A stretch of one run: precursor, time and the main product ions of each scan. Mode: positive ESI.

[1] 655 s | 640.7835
m/e       int
-------------------
108.085   0.175
115.075   0.187
117.091   0.649
157.104   0.257
157.123   0.350
175.133   0.465
186.125   0.343
215.146   0.287
233.176   0.226
313.197   0.272
331.210   0.382
342.225   0.240
351.228   0.399
371.241   0.428
380.247   0.623
380.749   0.262
389.252   0.795
409.269   0.606
409.770   0.262
438.290   0.674
438.790   0.404
447.295   1.000
448.296   0.203
467.310   0.707
467.810   0.301
487.324   0.216
496.337   0.362
496.831   0.320
505.334   0.655
506.340   0.272
525.354   0.319
554.374   0.262
554.872   0.192
563.375   0.588
583.395   0.177
621.424   0.426

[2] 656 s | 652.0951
m/e       int
-------------------
174.073   0.052
203.093   0.037
232.114   0.032
249.061   0.039
307.106   0.039
337.105   0.378
338.110   0.070
365.147   0.035
389.253   0.031
423.184   0.038
447.292   0.041
505.331   0.037
539.272   0.040
563.378   0.049
621.421   0.057
648.110   0.087
648.445   0.802
648.778   1.000
649.113   0.585
649.450   0.200
649.782   0.072

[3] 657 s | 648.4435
m/e       int
-------------------
87.044    0.017
99.080    0.020
117.091   0.052
157.104   0.017
174.072   0.040
175.134   0.030
203.093   0.023
232.114   0.023
249.064   0.023
261.136   0.016
313.200   0.029
331.208   0.024
337.104   0.108
338.108   0.021
351.227   0.021
371.239   0.021
380.245   0.042
380.750   0.017
389.252   0.063
409.268   0.059
409.768   0.018
438.289   0.058
438.790   0.017
447.292   0.077
448.299   0.019
467.311   0.062
467.810   0.022
496.331   0.031
505.335   0.056
525.345   0.024
539.272   0.017
545.367   0.016
563.378   0.061
621.418   0.066
622.422   0.020
648.444   1.000

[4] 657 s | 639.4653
m/e       int
-------------------
81.031    0.139
87.046    0.135
99.080    0.134
117.091   0.399
157.104   0.234
157.122   0.293
166.129   0.132
175.133   0.331
186.124   0.271
233.175   0.279
244.165   0.115
313.198   0.212
322.206   0.158
331.209   0.228
342.220   0.171
351.227   0.317
371.241   0.179
380.246   0.529
380.747   0.182
389.250   0.572
409.267   0.632
409.768   0.232
438.290   0.656
438.788   0.271
447.293   1.000
467.311   0.583
467.817   0.125
496.330   0.462
496.838   0.180
505.334   0.507
506.343   0.165
525.349   0.250
554.373   0.150
554.869   0.162
563.378   0.245
621.423   0.333

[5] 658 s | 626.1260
m/e       int
-------------------
540.006   0.042
541.007   0.085
622.027   0.105
623.033   1.000
624.036   0.199

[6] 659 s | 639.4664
m/e       int
-------------------
87.044    0.169
99.083    0.192
115.075   0.213
117.091   0.469
157.103   0.202
175.133   0.391
186.122   0.263
233.175   0.314
313.201   0.245
331.211   0.251
342.222   0.195
351.228   0.186
371.241   0.277
380.248   0.461
380.749   0.312
389.252   0.748
409.268   0.511
409.770   0.258
429.278   0.171
438.288   1.000
438.788   0.315
447.293   0.947
448.298   0.204
467.311   0.650
467.811   0.311
468.314   0.168
487.322   0.164
496.332   0.460
496.839   0.194
505.335   0.802
506.337   0.168
525.352   0.339
525.854   0.207
554.373   0.181
563.381   0.383
621.419   0.407

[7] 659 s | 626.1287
m/e       int
-------------------
478.991   0.036
540.007   0.030
541.011   0.075
622.029   0.106
623.033   1.000
624.034   0.178

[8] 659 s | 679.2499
m/e       int
-------------------
337.105   0.481
338.107   0.067
365.137   1.000
366.141   0.220
367.142   0.034

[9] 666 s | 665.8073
m/e       int
-------------------
81.032    0.255
87.045    0.250
115.074   0.359
117.091   0.564
157.103   0.332
157.122   0.388
175.132   0.569
215.147   0.248
233.176   0.426
261.138   0.453
313.203   0.270
331.214   0.319
351.220   0.347
371.233   0.321
380.252   0.498
380.748   0.290
389.250   1.000
409.268   0.691
409.764   0.335
438.288   0.659
438.791   0.785
447.291   0.931
448.293   0.297
467.310   0.618
467.810   0.337
496.332   0.641
496.830   0.416
505.334   0.693
525.347   0.377
525.852   0.366
554.373   0.270
563.380   0.857
564.375   0.238
621.421   0.978
622.431   0.248
663.472   0.418

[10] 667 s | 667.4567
m/e       int
-------------------
115.075   0.041
117.091   0.053
157.109   0.028
174.072   0.024
175.135   0.037
186.125   0.047
203.092   0.020
215.145   0.022
232.112   0.021
233.177   0.031
313.201   0.030
331.209   0.026
351.225   0.033
380.251   0.038
389.248   0.072
409.266   0.069
409.770   0.022
429.283   0.029
438.283   0.044
438.792   0.032
447.293   0.104
467.311   0.057
467.812   0.026
496.329   0.053
496.832   0.024
503.324   0.024
505.334   0.061
506.339   0.029
525.356   0.031
525.854   0.025
545.366   0.022
554.373   0.023
563.372   0.079
621.419   0.078
622.419   0.025
667.456   1.000

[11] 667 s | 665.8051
m/e       int
-------------------
99.080    0.193
115.076   0.342
117.091   0.720
157.104   0.287
157.124   0.194
175.134   0.541
186.125   0.472
233.174   0.245
313.195   0.219
331.210   0.296
342.219   0.227
351.226   0.384
371.239   0.373
380.247   0.437
380.749   0.209
389.250   0.688
409.268   0.426
409.771   0.367
429.282   0.179
438.288   0.703
438.790   0.354
445.280   0.176
447.293   1.000
448.293   0.337
467.313   0.592
467.809   0.577
496.329   0.690
496.840   0.255
505.335   0.954
506.333   0.181
525.354   0.209
563.378   0.614
564.385   0.191
621.418   0.507
622.421   0.232
663.468   0.428

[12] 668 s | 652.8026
m/e       int
-------------------
87.043    0.073
99.081    0.067
108.085   0.171
115.076   0.100
117.091   0.158
137.107   0.065
157.122   0.096
166.127   0.048
175.134   0.101
186.125   0.045
195.149   0.063
215.152   0.036
233.174   0.051
337.105   1.000
338.109   0.250
389.256   0.041
447.296   0.079
505.335   0.070
563.376   0.039
621.419   0.069
649.110   0.048
649.456   0.038

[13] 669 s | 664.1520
m/e       int
-------------------
99.080    0.266
117.091   0.823
157.104   0.290
157.122   0.261
175.134   0.758
186.124   0.465
233.177   0.378
331.210   0.361
351.226   0.413
351.727   0.254
371.240   0.418
380.248   0.752
380.750   0.397
389.251   0.920
390.259   0.248
400.262   0.234
409.268   0.823
409.767   0.554
438.289   0.720
438.790   0.679
445.278   0.255
447.293   0.913
467.311   0.789
467.815   0.320
487.329   0.234
496.333   0.726
496.835   0.281
505.335   1.000
506.340   0.375
525.352   0.353
525.855   0.362
554.377   0.265
563.380   0.797
564.377   0.261
621.419   0.911
622.422   0.270

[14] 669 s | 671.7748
m/e       int
-------------------
87.043    0.051
99.082    0.041
117.090   0.033
174.073   0.081
191.025   0.036
203.093   0.040
207.019   0.031
209.031   0.056
232.115   0.103
233.111   0.035
247.051   0.058
249.063   0.122
261.137   0.055
289.099   0.033
307.107   0.056
365.144   0.066
423.186   0.047
447.303   0.042
481.230   0.036
505.333   0.044
539.271   0.042
563.380   0.062
597.314   0.057
621.414   0.105
655.354   0.061
667.456   0.044
667.789   0.182
668.128   1.000
668.462   0.939
668.795   0.480
669.129   0.143
669.464   0.036

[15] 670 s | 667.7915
m/e       int
-------------------
115.076   0.017
117.092   0.048
157.105   0.016
157.121   0.015
175.134   0.031
186.123   0.028
215.145   0.022
232.112   0.018
233.175   0.023
313.199   0.030
331.211   0.021
351.221   0.021
371.243   0.026
380.244   0.036
380.749   0.020
389.251   0.060
390.256   0.022
409.267   0.055
409.771   0.030
438.288   0.062
438.794   0.025
447.294   0.070
448.297   0.024
467.311   0.044
467.813   0.023
496.328   0.043
496.833   0.016
505.338   0.069
525.354   0.027
554.370   0.022
554.880   0.015
563.376   0.052
564.379   0.018
621.417   0.068
622.418   0.025
667.791   1.000

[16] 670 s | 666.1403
m/e       int
-------------------
115.075   0.198
117.091   0.529
157.103   0.232
157.122   0.308
175.133   0.441
186.125   0.318
215.145   0.280
232.116   0.229
233.173   0.271
313.199   0.303
331.210   0.255
351.227   0.256
351.728   0.197
371.241   0.192
380.246   0.524
380.749   0.230
389.251   0.745
409.267   0.882
409.772   0.309
438.290   0.639
438.790   0.347
447.293   1.000
467.311   0.649
467.820   0.397
496.332   0.506
496.828   0.252
503.320   0.201
505.336   0.743
506.337   0.213
525.349   0.413
525.850   0.198
554.374   0.228
563.377   0.760
621.418   0.715

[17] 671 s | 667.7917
m/e       int
-------------------
99.081    0.015
117.091   0.048
157.103   0.025
157.123   0.020
175.133   0.033
186.124   0.017
233.173   0.018
273.190   0.017
313.198   0.026
331.210   0.019
351.227   0.026
371.240   0.026
380.246   0.052
380.748   0.021
389.250   0.061
409.268   0.064
409.772   0.023
429.284   0.017
438.288   0.067
438.788   0.028
447.293   0.085
448.301   0.021
467.309   0.054
467.814   0.032
496.331   0.043
496.832   0.024
505.335   0.065
506.337   0.019
525.351   0.027
525.852   0.022
554.369   0.016
563.379   0.056
564.384   0.018
621.418   0.068
622.419   0.021
667.792   1.000

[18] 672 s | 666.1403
m/e       int
-------------------
99.081    0.213
117.091   0.842
157.106   0.221
157.122   0.207
175.134   0.613
186.124   0.339
203.093   0.295
233.177   0.362
244.167   0.217
313.197   0.373
331.210   0.326
342.222   0.261
351.227   0.370
371.240   0.378
380.247   0.529
380.749   0.209
389.252   0.947
409.270   0.681
409.770   0.302
438.291   0.809
438.789   0.379
447.295   1.000
448.294   0.206
467.313   0.684
467.812   0.347
496.330   0.503
496.835   0.291
505.335   0.861
506.338   0.253
525.352   0.443
525.852   0.229
554.377   0.256
563.375   0.760
564.379   0.260
621.422   0.571
622.425   0.220

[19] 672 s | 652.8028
m/e       int
-------------------
87.043    0.106
99.081    0.099
108.085   0.312
115.074   0.126
117.090   0.240
137.107   0.108
157.124   0.081
166.127   0.080
175.133   0.169
177.121   0.048
186.124   0.032
195.150   0.046
197.114   0.031
233.173   0.063
273.169   0.030
291.218   0.045
313.201   0.046
337.105   1.000
338.110   0.152
371.235   0.040
389.251   0.098
429.277   0.047
447.296   0.126
505.330   0.108
506.337   0.030
563.377   0.117
564.387   0.033
621.423   0.062
622.418   0.037

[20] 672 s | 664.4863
m/e       int
-------------------
99.080    0.179
115.076   0.202
117.091   0.635
157.106   0.241
157.122   0.234
175.133   0.430
186.125   0.199
233.176   0.318
313.199   0.232
331.211   0.291
351.225   0.314
371.242   0.232
380.248   0.471
389.253   0.608
409.267   0.537
409.770   0.353
429.286   0.181
438.292   0.661
438.790   0.382
447.293   1.000
448.292   0.206
467.313   0.668
467.813   0.314
468.312   0.192
496.330   0.444
496.831   0.295
505.335   0.771
506.338   0.189
525.350   0.264
525.853   0.211
554.377   0.196
554.877   0.217
563.374   0.674
564.380   0.201
621.420   0.778
622.422   0.175

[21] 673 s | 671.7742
m/e       int
-------------------
87.045    0.037
99.081    0.047
117.092   0.033
174.072   0.073
175.068   0.035
175.134   0.031
203.094   0.076
204.087   0.032
209.032   0.042
232.112   0.041
249.062   0.074
261.136   0.039
262.135   0.030
307.105   0.082
365.149   0.058
423.190   0.065
447.296   0.032
481.234   0.034
505.331   0.048
563.375   0.060
597.310   0.048
621.414   0.057
667.791   0.154
668.126   1.000
668.459   0.800
668.792   0.374
669.129   0.101

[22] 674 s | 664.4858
m/e       int
-------------------
117.092   0.539
157.104   0.225
157.121   0.178
175.133   0.480
186.125   0.317
232.116   0.165
233.176   0.355
313.198   0.336
322.207   0.205
331.211   0.267
342.222   0.158
351.226   0.324
371.240   0.251
380.248   0.562
380.749   0.211
389.251   1.000
409.268   0.634
409.770   0.315
410.271   0.159
438.288   0.761
438.792   0.375
439.294   0.161
447.292   1.000
448.299   0.269
467.308   0.683
467.813   0.391
496.333   0.377
496.834   0.286
503.321   0.177
505.335   0.762
525.350   0.296
525.854   0.248
563.377   0.556
564.379   0.203
621.418   0.820
622.425   0.183

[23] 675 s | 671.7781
m/e       int
-------------------
99.081    0.038
174.074   0.066
175.072   0.038
175.132   0.033
203.093   0.034
204.092   0.033
209.033   0.049
232.115   0.056
233.112   0.031
247.048   0.056
249.061   0.054
261.136   0.052
307.104   0.100
365.150   0.061
423.191   0.051
447.292   0.045
481.234   0.043
505.337   0.051
539.268   0.041
563.377   0.084
597.310   0.036
621.419   0.096
655.355   0.054
667.458   0.032
667.793   0.116
668.043   0.031
668.126   1.000
668.460   0.796
668.797   0.405
669.127   0.123
669.464   0.033
669.793   0.036

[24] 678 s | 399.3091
m/e       int
-------------------
115.965   0.025
116.973   0.035
133.974   0.022
147.117   0.025
191.144   0.035
248.068   0.037
264.102   0.041
271.109   0.027
352.680   0.119
353.182   0.035
353.680   0.028
397.295   0.023
399.309   1.000

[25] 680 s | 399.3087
m/e       int
-------------------
115.965   0.024
163.075   0.023
208.039   0.030
246.092   0.020
248.067   0.027
262.054   0.029
264.104   0.029
352.681   0.135
353.181   0.047
354.180   0.024
399.308   1.000

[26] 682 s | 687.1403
m/e       int
-------------------
115.077   0.029
117.092   0.035
157.103   0.025
175.136   0.023
215.145   0.020
249.060   0.023
331.208   0.029
342.224   0.024
351.226   0.021
365.147   0.020
371.249   0.028
380.248   0.054
389.249   0.047
409.267   0.068
409.768   0.035
438.290   0.060
438.789   0.052
447.298   0.070
467.311   0.083
467.805   0.022
496.339   0.034
503.324   0.047
505.341   0.050
506.338   0.019
524.345   0.020
525.354   0.025
525.858   0.025
554.870   0.026
563.378   0.035
583.402   0.020
619.407   0.026
621.423   0.049
677.448   0.028
679.458   0.081
680.458   0.025
687.139   1.000

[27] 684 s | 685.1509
m/e       int
-------------------
87.045    0.338
99.082    0.252
117.091   0.914
157.121   0.574
175.132   0.549
186.126   0.289
233.175   0.353
313.202   0.310
342.221   0.234
351.231   0.256
371.241   0.251
380.246   0.553
389.253   0.621
409.270   1.000
409.767   0.231
410.269   0.284
438.289   0.771
447.291   0.743
467.309   0.677
467.813   0.474
468.308   0.233
496.330   0.562
496.835   0.621
505.337   0.802
506.332   0.229
525.355   0.389
525.852   0.277
554.377   0.285
554.876   0.281
563.384   0.489
583.395   0.294
621.420   0.890
622.421   0.304
661.450   0.229
679.467   0.568
680.459   0.447

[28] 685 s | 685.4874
m/e       int
-------------------
99.078    0.285
115.075   0.266
117.091   0.880
157.104   0.251
175.134   0.617
186.122   0.351
233.175   0.408
313.202   0.356
331.213   0.284
351.225   0.435
351.725   0.183
380.249   0.652
380.745   0.302
389.248   0.522
390.259   0.182
409.269   0.617
409.769   0.337
438.289   0.674
438.792   0.224
447.293   1.000
467.310   0.684
467.811   0.609
495.324   0.189
496.333   0.723
496.829   0.234
505.333   0.888
506.336   0.197
525.351   0.354
525.850   0.218
554.371   0.273
554.876   0.220
563.375   0.883
621.418   0.744
622.421   0.228
679.458   0.760
680.458   0.317

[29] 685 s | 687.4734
m/e       int
-------------------
81.031    0.023
117.091   0.048
157.105   0.029
175.133   0.063
186.125   0.036
233.176   0.039
273.188   0.027
313.200   0.051
331.209   0.040
342.221   0.039
351.226   0.040
371.245   0.053
380.249   0.073
380.749   0.035
389.252   0.086
409.266   0.106
409.768   0.029
438.291   0.113
438.785   0.034
447.295   0.124
448.294   0.033
467.309   0.106
467.811   0.051
496.333   0.070
496.832   0.028
505.336   0.089
525.352   0.066
525.851   0.025
554.375   0.050
554.873   0.026
563.375   0.082
564.376   0.026
621.421   0.057
679.462   0.095
680.467   0.024
687.473   1.000

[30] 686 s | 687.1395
m/e       int
-------------------
99.081    0.023
117.092   0.055
175.131   0.023
186.125   0.027
249.064   0.016
313.201   0.036
331.210   0.028
351.227   0.023
351.729   0.017
371.241   0.030
380.248   0.056
380.746   0.022
389.250   0.064
400.267   0.017
409.269   0.067
409.771   0.025
438.290   0.073
438.790   0.038
447.292   0.077
448.297   0.026
467.308   0.060
467.808   0.024
496.328   0.055
496.828   0.025
505.334   0.066
506.341   0.020
525.354   0.053
525.853   0.020
554.374   0.023
563.375   0.057
583.900   0.016
621.419   0.065
622.424   0.024
679.461   0.068
680.469   0.030
687.139   1.000

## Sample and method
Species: Homo sapiens
Acquired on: maXis
Preparation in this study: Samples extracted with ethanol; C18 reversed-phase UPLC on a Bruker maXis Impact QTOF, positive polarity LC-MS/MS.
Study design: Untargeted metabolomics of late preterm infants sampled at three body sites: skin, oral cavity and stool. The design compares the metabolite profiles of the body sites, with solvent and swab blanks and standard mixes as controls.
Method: C18 RP-UPLC maXis Impact positive mode
Material: oral cavity swab
Clinical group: healthy late preterm infant
MassIVE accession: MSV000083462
